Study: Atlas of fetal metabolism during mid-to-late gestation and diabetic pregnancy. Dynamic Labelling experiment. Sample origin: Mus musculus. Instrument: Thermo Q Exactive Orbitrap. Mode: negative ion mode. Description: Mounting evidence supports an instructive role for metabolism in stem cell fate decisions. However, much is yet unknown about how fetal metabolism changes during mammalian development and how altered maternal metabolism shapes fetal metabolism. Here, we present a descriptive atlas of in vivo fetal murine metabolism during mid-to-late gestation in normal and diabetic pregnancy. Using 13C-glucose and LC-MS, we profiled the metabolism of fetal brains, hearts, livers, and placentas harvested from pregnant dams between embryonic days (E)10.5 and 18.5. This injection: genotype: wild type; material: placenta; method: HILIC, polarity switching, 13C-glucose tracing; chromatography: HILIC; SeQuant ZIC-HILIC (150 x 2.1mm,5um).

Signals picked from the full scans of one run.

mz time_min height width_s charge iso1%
94.979 2.55 1.5e6 140 - -
121.039 2.65 4.4e5 19 1 5
123.901 2.65 2.3e5 16 - -
194.012 2.71 1.3e6 36 1 5
171.065 2.87 2.6e5 20 1 8
83.024 2.97 2.2e5 19 - -
204.065 3.14 5.2e5 20 1 11
217.118 3.19 4.2e5 36 1 9
189.033 3.19 3.6e5 42 1 6
212.001 3.30 3.8e6 13 1 8
111.019 3.30 2.1e6 19 1 4
89.023 3.57 8.0e5 9 - -
110.974 3.57 5.2e5 16 - -
218.102 3.62 2.0e6 65 1 9
189.003 3.62 1.0e6 19 1 6
117.018 3.62 4.7e5 22 1 3
134.046 3.62 2.8e5 42 1 5
166.017 3.67 5.9e6 32 1 4
112.050 3.78 2.1e5 29 - -
181.049 3.84 1.1e6 23 1 9
82.953 3.84 2.5e5 13 - -
178.017 3.89 6.6e5 26 1 5
196.027 3.89 6.2e5 29 1 5
89.023 3.94 7.9e7 13 1 5
111.019 3.94 1.1e6 29 1 5
103.039 4.00 7.3e5 45 - -
243.061 4.00 6.7e5 29 1 11
279.038 4.00 5.9e5 29 1 9
89.023 4.05 1.1e8 23 1 4
187.041 4.05 1.4e7 23 1 6
164.070 4.05 4.5e6 23 1 8
186.044 4.05 3.3e6 23 1 8
106.040 4.05 5.6e5 16 1 5
87.007 4.05 4.2e5 32 - -
147.044 4.05 3.1e5 23 1 15
115.019 4.05 2.5e5 26 - -
341.078 4.11 2.6e5 23 1 14
221.011 4.16 1.2e6 20 1 5
270.975 4.16 5.7e5 26 - -
157.012 4.16 4.5e5 19 - -
135.030 4.22 7.2e6 26 1 5
291.088 4.27 2.4e5 16 - -
217.082 4.32 3.1e5 41 1 8
317.124 4.32 2.7e5 32 1 17
152.001 4.37 3.7e6 22 1 3
193.070 4.37 1.7e6 29 1 8
142.086 4.37 2.8e5 35 1 7
190.050 4.54 3.4e5 22 1 10
130.086 4.59 1.3e7 32 1 6
111.019 4.59 6.6e5 19 1 5
128.034 4.64 1.4e7 19 1 5
169.097 4.64 2.0e6 38 1 8
160.060 4.64 1.4e6 16 1 6
155.008 4.64 2.4e5 19 1 8
202.107 4.64 2.3e5 45 1 12
267.073 4.69 1.4e7 28 1 10
159.076 4.69 6.9e5 22 1 7
184.097 4.74 1.6e6 25 1 9
116.070 4.85 1.4e7 32 1 5
148.042 4.85 6.3e6 19 1 5
146.044 4.85 3.9e6 29 1 5
178.071 4.85 1.9e6 32 1 6
187.071 4.85 3.2e5 35 1 8
102.055 4.85 3.0e5 35 1 5
189.087 4.91 4.8e5 28 1 8
173.081 4.91 3.0e5 29 1 9
74.023 4.91 3.0e5 25 - -
145.060 4.91 2.2e5 31 - -
189.039 4.96 1.4e6 19 1 7
142.997 4.96 2.9e5 19 - -
203.081 5.01 6.0e6 19 1 11
124.990 5.01 3.3e6 16 1 2
94.979 5.01 2.1e6 87 - -
320.161 5.01 2.2e5 16 1 16
225.063 5.06 4.4e5 13 1 12
163.060 5.12 1.0e6 23 1 6
172.957 5.18 3.7e5 55 - -
154.946 5.18 2.8e5 55 - -
75.007 5.18 2.2e5 20 - -
129.018 5.23 4.9e6 20 1 5
191.019 5.23 3.1e6 20 1 6
294.993 5.23 5.9e5 27 1 5
372.969 5.23 5.7e5 23 1 13
187.041 5.23 3.3e5 20 - -
242.077 5.28 3.7e5 23 1 12
151.025 5.34 1.0e7 19 1 5
94.979 5.40 2.0e6 27 - -
243.061 5.40 1.1e6 26 1 9
122.974 5.40 4.0e5 65 - -
146.081 5.40 2.2e5 26 - -
152.994 5.45 6.6e5 20 1 3
150.041 5.45 5.3e5 23 1 5
116.070 5.50 5.8e6 20 1 5
226.995 5.50 4.2e5 23 1 7
105.018 5.67 5.6e5 19 - -
300.039 5.77 1.4e6 35 1 8
254.033 5.77 4.3e5 19 1 9
170.996 5.77 2.9e5 45 - -
114.055 5.83 3.8e6 25 1 5
282.084 5.83 3.0e6 22 1 10
